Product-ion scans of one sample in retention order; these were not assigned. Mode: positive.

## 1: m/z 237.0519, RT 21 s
peak_list:
  237.0488: 100
  223.0082: 6
  194.0770: 13
  177.0709: 3
  163.0159: 42
  149.0598: 5
  137.0155: 8
  135.0069: 5
  105.9901: 7
  104.9918: 17

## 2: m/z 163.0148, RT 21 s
peak_list:
  163.0120: 100
  119.0457: 8
  62.9808: 6

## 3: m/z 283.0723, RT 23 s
peak_list:
  283.0699: 100
  266.0526: 11
  265.1838: 13
  230.0180: 2
  223.0312: 23
  222.0601: 14
  220.0737: 29
  219.0860: 34
  219.0723: 59
  211.1057: 6
  211.0203: 18
  208.9970: 31
  201.0652: 17
  193.0460: 31
  192.0437: 6
  159.8836: 22
  150.0698: 22
  138.0740: 10
  83.0834: 19
  82.0608: 11
  71.0859: 16

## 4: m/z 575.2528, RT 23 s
peak_list:
  575.2540: 100
  558.2600: 6
  557.2559: 10
  539.2193: 4
  528.2366: 10
  527.2333: 27
  488.2459: 4
  487.2061: 3
  486.2375: 4
  485.2466: 4
  485.2169: 8
  458.2387: 6
  457.2258: 23
  440.1896: 9
  439.2011: 4
  415.1757: 4
  405.0176: 10
  395.1874: 5
  377.1819: 8
  367.1925: 6
  356.1473: 5
  349.1819: 3
  342.1288: 5
  323.1117: 3
  305.1512: 5
  305.1217: 4
  269.0152: 5
  265.1112: 5

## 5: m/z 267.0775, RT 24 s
peak_list:
  252.1011: 19
  251.1001: 43
  227.0087: 17
  214.0446: 11
  204.0913: 5
  203.0769: 100
  195.0688: 16
  183.0181: 12
  181.0648: 5
  179.0787: 19
  177.0586: 9
  176.0553: 22
  164.0925: 15
  163.0853: 21
  162.0720: 9
  161.0717: 60
  160.0364: 10
  150.0873: 23
  148.0729: 5
  146.0587: 28
  136.0715: 10
  135.0835: 7
  134.0611: 15
  119.0685: 9
  118.0622: 4
  109.0723: 21
  96.0417: 12
  92.0463: 15

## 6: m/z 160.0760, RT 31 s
peak_list:
  160.0792: 100
  145.0797: 8
  144.0466: 20
  143.0722: 6
  133.0871: 9
  133.0760: 19
  132.0841: 22
  131.0737: 8
  130.0673: 86
  120.0693: 7
  118.0285: 8
  117.0589: 9
  116.0606: 5
  115.0570: 3
  115.0260: 13
  105.0717: 4
  103.0944: 8
  103.0404: 11
  102.9155: 4
  94.0273: 9
  93.0572: 3
  92.0528: 3
  89.0381: 5
  85.0329: 15
  77.0401: 5
  60.0795: 8
  55.9377: 3
  55.0572: 4

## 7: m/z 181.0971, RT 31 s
peak_list:
  181.1000: 100
  166.9852: 3
  155.1240: 3
  154.1084: 4
  153.1067: 6
  142.0333: 4
  136.0753: 2
  135.0923: 4
  133.0537: 2
  127.0865: 5
  126.0800: 10
  125.0750: 69
  122.0959: 4
  114.0913: 4
  110.0625: 5
  97.0756: 5
  92.0496: 3
  91.0581: 2
  85.0538: 5
  84.0477: 22
  80.0498: 5
  79.0589: 3
  78.0347: 4
  71.0714: 7
  70.0677: 47
  69.0371: 4
  68.0509: 4

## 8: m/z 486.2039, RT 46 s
peak_list:
  486.2031: 100
  469.2034: 20
  468.1993: 10
  456.2250: 18
  439.1872: 10
  438.1862: 13
  398.1624: 7
  396.1707: 10
  378.1519: 15
  369.1746: 23
  368.1795: 41
  351.1558: 14
  350.1689: 11
  327.1361: 12
  325.1273: 9
  306.9898: 12
  297.0154: 7
  282.1127: 13
  267.1024: 9
  265.1124: 6
  240.0837: 12
  195.1060: 17
  195.0660: 13
  169.0407: 7
  154.0481: 15
  151.0804: 6
  140.0723: 6
  111.0614: 9

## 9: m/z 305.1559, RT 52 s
peak_list:
  305.1558: 100
  290.0424: 3
  288.0789: 2
  265.0940: 6
  246.0786: 1
  244.0242: 10
  235.1143: 3
  229.1494: 2
  215.9713: 7
  213.0660: 4
  204.0625: 6
  203.7982: 9
  201.1136: 3
  182.1231: 6
  177.0490: 2
  174.0710: 4
  171.0984: 2
  171.0387: 1
  145.1089: 3
  138.8939: 6
  114.1354: 1
  104.1043: 12
  71.0858: 6

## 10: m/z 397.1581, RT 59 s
peak_list:
  397.1529: 100
  379.1838: 17
  379.1582: 10
  309.1523: 22
  306.0926: 12
  296.1398: 9
  265.1074: 15
  248.1014: 12
  223.0675: 28
  214.0803: 11
  197.1224: 10
  187.0627: 6
  179.0414: 6
  154.0436: 5
  153.0237: 21
  152.0715: 3
  152.0397: 16
  108.0432: 20
  94.0634: 19

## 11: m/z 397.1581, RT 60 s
peak_list:
  379.1071: 91
  333.0988: 97
  314.0296: 55
  283.0947: 100
  271.9383: 22
  202.0018: 53
  196.0251: 70
  194.0396: 32
  154.9961: 27
  58.0368: 62

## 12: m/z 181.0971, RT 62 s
peak_list:
  154.0572: 24
  153.0952: 18
  127.0455: 3
  126.0683: 7
  125.0643: 100
  114.0444: 4
  98.0549: 5
  84.0381: 20
  79.0467: 6
  70.0589: 35
  56.0453: 4

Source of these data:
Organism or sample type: Antarctic bacteria
Mass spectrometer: Agilent QTOF
Study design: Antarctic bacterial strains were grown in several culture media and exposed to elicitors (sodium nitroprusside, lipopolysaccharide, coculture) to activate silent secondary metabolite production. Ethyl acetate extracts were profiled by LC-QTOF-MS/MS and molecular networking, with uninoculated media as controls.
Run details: treatment: sodium nitroprusside (SNP); medium: CGA
Project: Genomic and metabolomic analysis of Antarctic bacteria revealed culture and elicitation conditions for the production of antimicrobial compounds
